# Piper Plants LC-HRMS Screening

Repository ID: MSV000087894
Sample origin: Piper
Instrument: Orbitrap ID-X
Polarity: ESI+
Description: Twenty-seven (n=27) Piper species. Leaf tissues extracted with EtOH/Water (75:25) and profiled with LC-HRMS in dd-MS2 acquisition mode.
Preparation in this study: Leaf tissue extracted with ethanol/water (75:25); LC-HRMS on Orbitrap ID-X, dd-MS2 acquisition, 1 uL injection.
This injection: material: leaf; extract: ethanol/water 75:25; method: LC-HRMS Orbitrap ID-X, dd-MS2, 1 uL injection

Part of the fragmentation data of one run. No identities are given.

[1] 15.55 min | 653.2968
503.243 <0.10>
504.250 <0.05>
520.131 <0.29>
521.254 <0.08>
547.233 <0.05>
565.244 <1.00>

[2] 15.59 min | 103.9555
58.065 <0.44>
59.073 <0.04>
60.081 <1.00>
62.929 <0.96>

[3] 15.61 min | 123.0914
53.038 <0.02>
54.042 <0.01>
55.054 <0.04>
65.038 <0.02>
67.041 <0.05>
67.054 <0.03>
79.054 <0.04>
80.049 <0.04>
80.057 <0.06>
81.070 <0.04>
82.065 <0.30>
108.068 <0.02>
108.076 <0.02>
123.091 <1.00>

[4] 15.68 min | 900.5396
489.194 <0.07>
499.213 <0.03>
501.192 <0.05>
505.187 <0.05>
515.207 <0.22>
516.213 <0.09>
517.223 <1.00>
533.218 <0.06>
535.233 <0.20>
545.218 <0.10>
548.205 <0.08>
549.242 <0.05>
561.213 <0.99>
562.220 <0.10>
563.228 <0.23>
577.244 <0.03>
589.205 <0.04>
593.239 <0.47>
603.223 <0.09>
605.236 <0.03>
621.234 <0.88>

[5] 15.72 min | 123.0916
53.038 <0.02>
55.054 <0.05>
65.038 <0.02>
67.041 <0.05>
67.054 <0.03>
79.054 <0.04>
80.049 <0.03>
80.057 <0.05>
81.070 <0.04>
82.065 <0.32>
95.049 <0.01>
108.068 <0.03>
108.076 <0.02>
123.091 <1.00>

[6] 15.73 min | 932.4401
117.010 <0.28>
119.085 <1.00>
147.020 <0.06>
165.031 <0.07>
181.026 <0.16>
209.118 <0.04>
215.047 <0.15>
226.988 <0.04>
237.112 <0.15>
273.113 <0.03>
275.070 <0.04>
293.094 <0.06>
315.098 <0.04>
321.029 <0.05>
333.124 <0.13>
345.124 <0.04>
361.060 <0.18>
393.147 <0.73>
401.091 <0.03>
413.770 <0.03>
433.177 <0.29>
439.108 <0.23>
479.139 <0.12>
493.215 <0.19>
511.225 <0.49>
539.175 <0.10>
557.185 <0.33>
746.369 <0.03>

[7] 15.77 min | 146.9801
64.927 <1.00>
79.054 <0.03>
105.954 <0.08>
123.964 <0.11>

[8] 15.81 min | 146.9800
64.927 <1.00>
79.054 <0.03>
105.954 <0.08>
123.964 <0.11>

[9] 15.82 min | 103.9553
58.065 <0.32>
60.081 <1.00>
62.929 <0.81>
72.056 <0.04>

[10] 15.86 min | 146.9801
64.927 <1.00>
79.054 <0.03>
105.954 <0.12>
123.964 <0.06>

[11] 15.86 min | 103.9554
58.065 <0.29>
60.081 <1.00>
62.929 <0.62>

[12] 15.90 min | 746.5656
83.086 <0.24>
85.102 <0.10>
87.045 <0.10>
89.061 <1.00>
93.071 <0.17>
95.087 <0.76>
97.102 <0.21>
107.086 <0.10>
109.103 <0.46>
111.118 <0.06>
121.103 <0.15>
123.118 <0.25>
133.088 <0.38>
133.103 <0.06>
135.119 <0.13>
137.133 <0.06>
147.118 <0.07>
148.999 <0.07>
149.134 <0.09>
153.129 <0.06>
155.012 <0.10>
175.151 <0.08>
183.044 <0.22>
184.076 <0.22>
263.242 <0.15>
265.257 <0.06>
341.308 <0.08>
603.544 <0.69>

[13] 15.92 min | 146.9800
64.927 <1.00>
79.054 <0.04>
105.954 <0.09>
123.964 <0.11>

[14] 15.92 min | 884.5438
473.198 <0.21>
474.206 <0.15>
475.214 <0.04>
500.221 <0.05>
505.225 <0.03>
506.232 <0.07>
517.224 <0.13>
530.233 <0.07>
533.219 <0.47>
534.228 <0.07>
545.219 <1.00>
546.227 <0.09>
547.235 <0.60>
573.215 <0.05>
574.223 <0.09>
591.225 <0.03>
605.241 <0.50>
606.249 <0.34>
607.255 <0.04>

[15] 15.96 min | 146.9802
64.927 <1.00>
79.054 <0.03>
105.954 <0.08>
123.964 <0.11>

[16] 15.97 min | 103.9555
58.065 <0.29>
60.081 <1.00>
62.929 <0.91>
96.863 <0.04>

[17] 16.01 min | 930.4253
119.085 <1.00>
311.296 <0.07>
337.024 <0.04>
377.055 <0.13>
455.096 <0.04>
493.123 <0.04>
495.132 <0.08>
531.135 <0.05>
571.166 <0.28>
611.196 <0.13>
649.212 <0.28>
689.243 <0.46>
729.275 <0.15>
767.290 <0.13>
807.321 <0.15>
885.362 <0.04>

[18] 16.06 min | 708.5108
383.147 <0.04>
439.211 <0.23>
495.189 <0.04>
495.274 <1.00>
551.338 <0.38>
607.402 <0.06>

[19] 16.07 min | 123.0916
53.039 <0.01>
55.054 <0.05>
65.039 <0.02>
67.042 <0.05>
67.054 <0.03>
79.054 <0.04>
80.050 <0.02>
80.058 <0.06>
81.070 <0.03>
82.065 <0.32>
108.069 <0.03>
108.077 <0.02>
123.092 <1.00>

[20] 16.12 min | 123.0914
53.038 <0.01>
55.054 <0.05>
65.038 <0.02>
67.041 <0.04>
67.054 <0.03>
79.054 <0.04>
80.049 <0.02>
80.057 <0.05>
81.070 <0.03>
82.065 <0.31>
108.068 <0.03>
108.076 <0.01>
123.091 <1.00>

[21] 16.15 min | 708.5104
383.148 <0.04>
439.211 <0.24>
495.189 <0.03>
495.274 <1.00>
551.337 <0.37>
607.402 <0.07>

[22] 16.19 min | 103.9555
58.065 <0.23>
60.081 <1.00>
62.929 <0.62>

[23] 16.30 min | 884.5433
473.197 <0.24>
474.205 <0.16>
475.214 <0.04>
500.220 <0.05>
505.224 <0.03>
506.232 <0.08>
517.224 <0.12>
529.224 <0.04>
530.231 <0.05>
533.219 <0.46>
534.227 <0.06>
545.219 <1.00>
546.226 <0.09>
547.235 <0.60>
573.213 <0.04>
574.222 <0.08>
605.240 <0.50>
606.248 <0.36>
607.255 <0.03>

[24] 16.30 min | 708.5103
383.147 <0.05>
439.210 <0.26>
495.273 <1.00>
551.337 <0.37>
607.400 <0.07>

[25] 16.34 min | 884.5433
473.198 <0.23>
474.206 <0.16>
475.214 <0.04>
500.222 <0.05>
506.232 <0.08>
517.224 <0.12>
519.207 <0.03>
529.226 <0.03>
530.232 <0.06>
533.219 <0.47>
534.227 <0.07>
545.219 <1.00>
546.227 <0.10>
547.235 <0.59>
573.214 <0.04>
574.221 <0.07>
577.243 <0.03>
591.226 <0.04>
605.241 <0.55>
606.248 <0.36>
607.254 <0.03>

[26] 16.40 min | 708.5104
89.061 <0.03>
383.148 <0.05>
439.211 <0.24>
495.188 <0.03>
495.274 <1.00>
551.337 <0.38>
607.399 <0.07>

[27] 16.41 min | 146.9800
64.927 <1.00>
79.054 <0.04>
105.954 <0.13>
123.964 <0.06>

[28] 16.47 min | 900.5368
489.203 <0.06>
501.190 <0.05>
505.187 <0.04>
515.211 <0.19>
516.214 <0.08>
517.226 <0.60>
533.222 <0.08>
535.232 <0.10>
545.217 <0.06>
548.208 <0.07>
561.215 <1.00>
562.221 <0.31>
563.232 <0.13>
589.214 <0.05>
593.242 <0.42>
603.230 <0.07>
621.237 <0.80>
622.240 <0.13>

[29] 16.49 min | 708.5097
89.061 <0.05>
133.088 <0.03>
383.146 <0.03>
439.210 <0.26>
495.188 <0.04>
495.274 <1.00>
551.337 <0.41>
607.401 <0.08>

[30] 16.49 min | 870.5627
262.253 <0.10>
459.217 <0.14>
460.222 <0.18>
461.230 <0.06>
492.251 <0.05>
493.253 <0.04>
519.237 <0.12>
520.242 <0.19>
521.247 <0.05>
531.237 <0.12>
532.242 <0.17>
533.253 <0.77>
533.347 <0.03>
534.258 <0.15>
560.244 <0.03>
561.245 <0.05>
591.257 <0.07>
592.267 <0.63>
593.274 <1.00>

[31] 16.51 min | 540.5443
87.044 <0.04>
89.059 <1.00>
133.085 <0.55>
177.112 <0.07>
282.279 <0.10>
283.282 <0.33>
284.285 <0.36>
285.288 <0.14>
300.309 <0.03>
301.311 <0.03>

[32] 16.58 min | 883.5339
473.196 <0.06>
474.201 <0.06>
475.208 <0.04>
519.237 <0.05>
533.217 <0.07>
534.223 <0.07>
545.217 <0.13>
546.222 <0.13>
547.233 <1.00>
548.236 <0.09>
579.259 <0.17>
605.239 <0.08>
606.245 <0.25>
607.253 <0.44>

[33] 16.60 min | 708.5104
89.061 <0.04>
383.147 <0.04>
439.211 <0.25>
495.273 <1.00>
551.337 <0.41>
607.400 <0.08>

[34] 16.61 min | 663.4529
383.141 <0.16>
439.203 <0.49>
495.265 <1.00>
551.327 <0.13>

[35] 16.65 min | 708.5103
383.148 <0.05>
439.211 <0.26>
495.189 <0.03>
495.274 <1.00>
551.337 <0.39>
607.400 <0.08>

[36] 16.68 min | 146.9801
64.927 <1.00>
79.054 <0.04>
105.954 <0.09>
123.964 <0.11>

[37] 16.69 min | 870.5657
459.217 <0.52>
460.224 <0.25>
461.233 <0.04>
488.254 <0.03>
491.242 <0.06>
492.251 <0.20>
503.242 <0.07>
505.223 <0.11>
516.250 <0.06>
519.238 <0.69>
520.246 <0.18>
531.237 <0.83>
532.245 <0.11>
533.253 <0.69>
548.276 <0.05>
559.232 <0.05>
560.241 <0.12>
577.243 <0.10>
591.258 <0.41>
592.267 <1.00>
593.274 <0.04>
870.562 <0.05>

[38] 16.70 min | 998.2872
114.073 <0.06>
149.044 <0.37>
167.056 <0.11>
221.084 <0.08>
223.064 <0.22>
225.043 <0.24>
227.022 <0.07>
237.112 <0.04>
239.093 <0.05>
268.978 <0.29>
281.051 <0.31>
283.029 <0.03>
285.010 <1.00>
299.062 <0.73>
303.021 <0.08>
324.987 <0.08>
341.018 <0.35>
341.060 <0.04>
342.997 <0.06>
344.975 <0.12>
355.070 <0.96>
359.028 <0.92>
373.079 <0.03>
415.035 <0.05>
429.088 <0.04>

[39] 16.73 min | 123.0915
53.038 <0.01>
55.054 <0.06>
65.038 <0.02>
67.041 <0.06>
67.054 <0.02>
79.054 <0.04>
80.049 <0.02>
80.057 <0.07>
81.070 <0.03>
82.065 <0.33>
96.081 <0.01>
108.068 <0.02>
108.076 <0.02>
123.091 <1.00>

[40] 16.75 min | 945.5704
507.239 <0.06>
516.212 <0.03>
517.224 <0.10>
518.226 <0.05>
551.237 <0.06>
561.214 <0.07>
578.249 <0.11>
579.259 <1.00>
580.267 <0.61>
607.255 <0.11>
621.235 <0.08>
638.270 <0.04>
639.282 <0.04>
858.563 <0.05>

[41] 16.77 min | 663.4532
327.077 <0.04>
383.140 <0.14>
439.203 <0.49>
495.265 <1.00>
551.327 <0.11>

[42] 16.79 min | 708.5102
383.150 <0.05>
439.214 <0.25>
495.151 <0.03>
495.189 <0.05>
495.277 <1.00>
551.341 <0.40>
607.405 <0.07>

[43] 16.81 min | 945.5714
507.240 <0.05>
516.212 <0.04>
517.224 <0.08>
551.240 <0.05>
561.214 <0.07>
565.246 <0.03>
578.249 <0.10>
579.259 <1.00>
580.267 <0.58>
607.255 <0.11>
621.235 <0.07>
638.270 <0.03>
639.282 <0.04>
858.562 <0.04>

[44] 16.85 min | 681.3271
401.204 <0.04>
426.914 <0.03>
439.201 <0.06>
440.206 <0.14>
495.266 <0.36>
496.270 <1.00>
503.245 <0.39>
504.249 <0.05>
520.134 <0.04>
544.017 <0.04>
549.285 <0.27>
551.330 <0.09>
552.332 <0.41>
575.268 <0.11>
593.276 <0.84>
607.288 <0.07>
608.392 <0.06>
635.293 <0.07>

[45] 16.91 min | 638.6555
309.323 <0.24>
310.308 <0.97>
311.311 <1.00>
327.333 <0.19>
328.337 <0.20>

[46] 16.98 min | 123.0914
53.038 <0.02>
55.054 <0.05>
65.038 <0.02>
67.041 <0.05>
67.054 <0.02>
79.054 <0.04>
80.049 <0.03>
80.057 <0.06>
81.070 <0.03>
82.065 <0.31>
108.068 <0.02>
108.076 <0.02>
123.091 <1.00>

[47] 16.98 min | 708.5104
383.147 <0.05>
439.211 <0.25>
495.188 <0.03>
495.274 <1.00>
551.338 <0.40>
607.400 <0.06>

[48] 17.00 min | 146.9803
64.927 <1.00>
79.054 <0.05>
105.954 <0.13>
123.964 <0.06>

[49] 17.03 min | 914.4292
119.085 <1.00>
223.052 <0.08>
226.987 <0.20>
263.083 <0.17>
277.160 <0.05>
317.191 <0.03>
341.130 <0.14>
359.141 <0.03>
380.214 <0.04>
381.162 <0.06>
395.238 <0.07>
479.139 <0.06>
515.138 <0.06>
539.174 <0.11>
555.170 <0.10>
557.186 <0.04>
633.219 <0.07>
673.247 <0.08>
869.374 <0.09>

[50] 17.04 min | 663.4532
383.140 <0.16>
439.203 <0.47>
495.265 <1.00>
551.326 <0.14>

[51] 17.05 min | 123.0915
53.038 <0.01>
55.054 <0.05>
65.038 <0.02>
67.041 <0.05>
67.054 <0.02>
79.054 <0.04>
80.049 <0.02>
80.057 <0.08>
81.070 <0.03>
82.065 <0.32>
107.068 <0.01>
108.068 <0.02>
108.076 <0.03>
123.091 <1.00>
